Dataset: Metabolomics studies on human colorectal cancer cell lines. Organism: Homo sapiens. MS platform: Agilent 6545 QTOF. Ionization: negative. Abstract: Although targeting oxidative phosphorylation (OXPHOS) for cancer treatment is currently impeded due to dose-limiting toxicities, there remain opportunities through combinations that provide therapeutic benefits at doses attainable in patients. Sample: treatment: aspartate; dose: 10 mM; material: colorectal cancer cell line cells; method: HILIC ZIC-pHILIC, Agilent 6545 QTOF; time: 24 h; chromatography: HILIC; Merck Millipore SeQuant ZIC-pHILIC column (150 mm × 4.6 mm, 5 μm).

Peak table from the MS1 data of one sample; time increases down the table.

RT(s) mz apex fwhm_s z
1393 416.112 2.2e3 48 -
1393 326.051 1.9e3 20 -
1393 133.014 2.4e3 20 -
1394 120.053 6.4e3 37 -
1394 239.158 2.3e3 7 -
1394 336.919 2.2e3 42 -
1395 258.940 4.7e3 34 1
1395 188.998 3.1e3 93 -
1395 337.926 1.9e3 18 -
1396 234.925 6.8e3 4 -
1398 189.033 2.5e3 20 -
1398 228.950 2.3e3 95 -
1399 418.099 2.4e3 16 -
1399 281.002 2.3e3 53 -
1401 147.029 2.5e3 102 -
1402 239.158 2.2e3 20 -
1402 189.034 2.1e3 5 -
1403 294.900 4.6e3 95 -
1404 292.911 8.7e3 14 -
1404 417.095 8.2e3 10 -
1404 469.944 2.4e3 241 -
1406 394.998 2.1e3 9 -
1406 334.895 1.9e3 49 -
1408 233.039 2.2e3 39 -
1408 313.931 8.7e3 148 -
1408 234.925 6.2e3 9 -
1409 352.859 2.6e3 38 -
1410 292.911 8.6e3 49 -
1411 336.920 2.5e3 6 -
1411 435.105 2.0e3 6 -
1412 352.098 4.3e3 21 -
1413 234.942 3.9e3 17 -
1414 96.989 5.3e3 14 -
1415 312.900 2.5e3 55 -
1416 238.997 2.0e3 13 -
1417 242.961 4.6e3 195 -
1417 242.979 2.1e3 6 -
1417 394.998 1.9e3 17 -
1418 174.971 8.6e3 5 -
1418 259.922 2.0e3 32 -
1419 122.984 2.7e3 9 -
1419 189.032 2.6e3 29 -
1420 435.106 2.5e3 6 -
1422 274.900 3.7e3 18 -
1422 418.098 2.6e3 19 -
1423 370.869 3.8e3 76 -
1423 180.988 2.0e3 17 -
1423 197.975 1.9e3 48 -
1425 336.921 1.9e3 4 -
1425 78.977 2.7e3 51 -
1427 329.095 2.0e3 10 -
1427 196.921 8.6e3 10 -
1427 258.940 3.8e3 3 -
1428 326.052 2.0e3 11 -
1429 156.959 4.1e3 5 -
1429 120.053 4.5e3 9 -
1430 581.957 1.9e3 408 -
1432 310.876 2.1e3 33 -
1432 373.087 1.9e3 7 -
1433 435.105 2.0e3 11 -
1434 352.098 2.9e3 28 -
1435 156.959 4.4e3 5 -
1435 258.939 3.4e3 11 -
1435 352.859 3.1e3 62 -
1435 257.925 2.4e3 17 -
1436 337.907 2.0e3 3 -
1437 257.926 2.4e3 28 -
1438 417.095 8.6e3 16 -
1438 96.989 5.1e3 7 -
1438 603.986 2.1e3 5 -
1439 326.031 3.2e3 24 -
1441 197.906 3.3e3 37 -
1441 313.951 3.0e3 28 -
1441 350.881 5.9e3 54 -
1441 351.861 3.8e3 60 -
1442 118.928 4.7e3 14 -
1442 118.941 3.2e3 24 -
1445 188.956 2.1e3 27 -
1445 189.034 2.1e3 11 -
1446 337.902 2.3e3 73 -
1446 352.881 2.1e3 11 -
1446 366.925 1.9e3 26 -
1447 258.940 4.2e3 66 -
1448 120.053 5.7e3 20 -
1448 351.882 1.9e3 28 -
1450 114.934 7.8e3 55 -
1450 310.900 6.2e3 5 -
1451 96.990 5.0e3 5 -
1451 178.902 3.2e3 7 -
1452 159.892 8.4e3 60 -
1452 192.927 8.2e3 63 -
1452 177.896 8.1e3 55 -
1453 118.931 4.8e3 23 -
1453 603.987 2.1e3 21 -
1454 428.837 2.7e3 51 -
1455 178.893 3.7e3 53 -
1455 174.900 2.1e3 25 -
1455 210.990 2.1e3 30 -
1456 255.234 2.2e3 5 -
1456 178.910 3.2e3 41 -
